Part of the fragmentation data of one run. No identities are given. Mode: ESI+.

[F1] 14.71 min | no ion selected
peaks:
  422.0023: 5
  427.5833: 16
  429.6670: 13
  432.2304: 100
  442.4200: 18
  444.2151: 6
  448.1806: 10
  453.1667: 8
  458.4351: 8
  460.3320: 11
  461.2527: 7
  468.4171: 9
  473.3108: 12
  478.2502: 8
  486.0757: 6
  487.3828: 9
  488.2151: 23
  506.2753: 8
  507.4022: 7
  508.3232: 7
  509.3988: 8
  513.5862: 7
  514.2369: 8
  524.0103: 5
  532.2406: 36
  533.3135: 8
  552.1674: 11
  560.7506: 11

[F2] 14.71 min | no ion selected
peaks:
  425.2281: 18
  431.3333: 6
  432.1796: 100
  433.3517: 15
  440.4167: 12
  457.4174: 8
  460.2612: 5
  464.0844: 6
  469.0020: 16
  470.3177: 10
  476.1667: 10
  484.9167: 7
  486.3423: 21
  487.6149: 7
  488.2005: 20
  489.3804: 10
  491.1701: 10
  508.1919: 34
  509.4167: 7
  513.3356: 6
  531.2517: 10
  532.2074: 93
  533.3407: 5
  535.7049: 9
  536.4261: 5
  541.4193: 7
  571.1795: 7
  596.4167: 12

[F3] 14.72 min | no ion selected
peaks:
  406.0927: 7
  412.0851: 14
  418.3380: 8
  420.0036: 6
  431.2734: 23
  432.1271: 100
  433.1626: 11
  440.2567: 6
  460.1237: 6
  472.3255: 6
  473.2505: 8
  485.4167: 7
  486.2747: 21
  487.3848: 5
  488.2305: 11
  489.2053: 7
  499.5000: 8
  504.3351: 7
  508.1032: 17
  514.3333: 9
  518.6169: 6
  531.2690: 47
  532.3631: 42
  533.4376: 23
  536.4779: 7
  543.8381: 17
  550.9167: 18
  593.6667: 10

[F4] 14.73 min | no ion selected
peaks:
  405.5960: 9
  408.3333: 8
  414.2297: 12
  432.1026: 64
  433.2231: 25
  434.3263: 8
  441.8333: 8
  444.3396: 11
  456.0079: 8
  460.1930: 11
  470.5902: 21
  472.4013: 6
  473.0838: 6
  486.4486: 14
  487.2105: 7
  488.3208: 14
  502.5291: 20
  503.6682: 12
  506.0000: 14
  508.2534: 15
  527.4167: 15
  532.2709: 100
  533.2430: 12
  536.2813: 11
  579.0833: 7
  595.6675: 7
  597.5025: 14
  599.6693: 7

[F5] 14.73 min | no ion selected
peaks:
  406.2154: 8
  409.0833: 9
  428.1680: 26
  432.1822: 93
  433.1463: 19
  446.6697: 16
  458.2386: 49
  460.0833: 8
  465.8359: 18
  469.2023: 10
  472.2404: 34
  479.0000: 9
  486.3345: 20
  488.1543: 36
  489.1736: 16
  490.9229: 9
  508.3407: 16
  514.2176: 12
  532.3270: 100
  533.2056: 9
  535.1284: 8
  535.8719: 7
  536.5060: 8
  537.3270: 11
  539.1688: 15
  541.4171: 20
  552.2507: 9
  593.8333: 7

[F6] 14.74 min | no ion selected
peaks:
  413.0017: 13
  419.9167: 8
  420.6671: 13
  432.2054: 100
  433.3799: 12
  439.7500: 7
  444.4170: 7
  465.1877: 10
  470.4557: 10
  483.6667: 6
  485.4831: 13
  486.2924: 27
  487.3207: 10
  488.3896: 32
  489.3986: 7
  502.2519: 6
  508.2685: 52
  514.4063: 13
  515.7164: 7
  532.2233: 45
  533.3284: 29
  533.9189: 6
  536.0225: 14
  537.9903: 8
  541.0836: 12
  550.2500: 6
  553.2501: 8
  579.2500: 6

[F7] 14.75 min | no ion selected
peaks:
  407.3333: 23
  416.7500: 17
  422.1670: 19
  428.8350: 14
  431.2492: 25
  432.1335: 100
  433.4197: 34
  434.1667: 10
  437.8177: 47
  444.4498: 19
  465.5000: 22
  468.4167: 11
  469.2500: 10
  470.4167: 19
  486.3442: 30
  487.2656: 9
  488.2228: 16
  489.3478: 51
  490.6667: 14
  508.4490: 32
  509.3826: 29
  515.5833: 20
  525.6667: 23
  530.5000: 11
  532.2473: 98
  533.0617: 27
  536.3276: 20
  547.5287: 39

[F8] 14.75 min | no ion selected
peaks:
  406.2959: 13
  411.5887: 8
  431.3906: 5
  432.1521: 100
  433.2190: 12
  437.3333: 12
  444.3809: 6
  445.1492: 13
  448.1640: 6
  460.3970: 24
  465.5880: 6
  470.7541: 7
  476.3897: 11
  481.0000: 7
  486.4283: 7
  488.5125: 9
  489.2569: 5
  491.4176: 11
  493.5893: 14
  507.1667: 7
  508.3065: 41
  509.4684: 10
  514.4167: 4
  532.3151: 70
  533.3036: 34
  538.1205: 9
  551.2501: 9
  593.5837: 7

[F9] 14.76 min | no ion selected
peaks:
  431.0948: 27
  432.1711: 100
  433.4059: 4
  435.9167: 11
  439.8333: 5
  446.0855: 32
  453.1703: 11
  457.2527: 4
  458.2136: 14
  460.3349: 10
  461.4493: 5
  473.6389: 5
  486.3467: 34
  487.1662: 31
  488.1676: 27
  489.0833: 6
  507.9833: 21
  509.7984: 13
  515.1667: 6
  518.4200: 6
  527.0833: 6
  532.2720: 43
  533.1298: 10
  536.6312: 12
  537.2516: 7
  563.4167: 5
  577.0851: 24
  596.7520: 15

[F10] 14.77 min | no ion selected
peaks:
  404.2428: 9
  431.2507: 16
  432.2145: 100
  433.1942: 23
  436.2646: 10
  444.1354: 9
  459.3567: 11
  460.2129: 16
  467.0837: 17
  472.3921: 17
  474.5005: 17
  486.2603: 51
  488.5879: 13
  492.2501: 22
  495.6667: 13
  506.8333: 11
  508.0491: 18
  508.5638: 9
  513.3665: 11
  517.9214: 32
  532.1990: 34
  533.4152: 10
  535.4409: 16
  537.3192: 17
  549.1667: 12
  564.5087: 9
  572.0838: 11
  573.7500: 11

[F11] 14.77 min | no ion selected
peaks:
  404.3847: 19
  406.3980: 17
  409.5871: 16
  430.8351: 19
  432.1941: 100
  433.0292: 39
  444.4258: 12
  458.0622: 26
  462.0833: 10
  466.4186: 17
  470.1873: 13
  472.0343: 33
  484.1678: 8
  486.3029: 10
  486.9167: 11
  488.3752: 10
  492.7500: 14
  494.7836: 15
  508.2757: 27
  509.4049: 13
  532.3400: 65
  533.4597: 34
  536.3381: 11
  554.2150: 9
  558.5002: 17
  561.7402: 30
  569.0834: 14
  573.9742: 17

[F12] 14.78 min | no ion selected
peaks:
  410.4187: 9
  414.0871: 13
  419.9190: 11
  432.1927: 100
  433.2484: 7
  439.9167: 13
  452.5000: 10
  462.1691: 19
  463.7508: 9
  472.4091: 11
  481.5000: 8
  483.9167: 13
  486.4063: 17
  487.3366: 7
  488.3600: 20
  489.6667: 17
  497.1667: 11
  506.9173: 6
  508.4160: 18
  509.3058: 21
  514.1550: 7
  531.3693: 11
  532.3188: 59
  533.3444: 27
  534.3270: 21
  536.5626: 15
  555.4180: 6
  559.2500: 7

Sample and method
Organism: Mus musculus
Acquired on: TSQ Altis
Treatment: control diet (OpenStandard Diet)
Material: cerebrum (brain)
Run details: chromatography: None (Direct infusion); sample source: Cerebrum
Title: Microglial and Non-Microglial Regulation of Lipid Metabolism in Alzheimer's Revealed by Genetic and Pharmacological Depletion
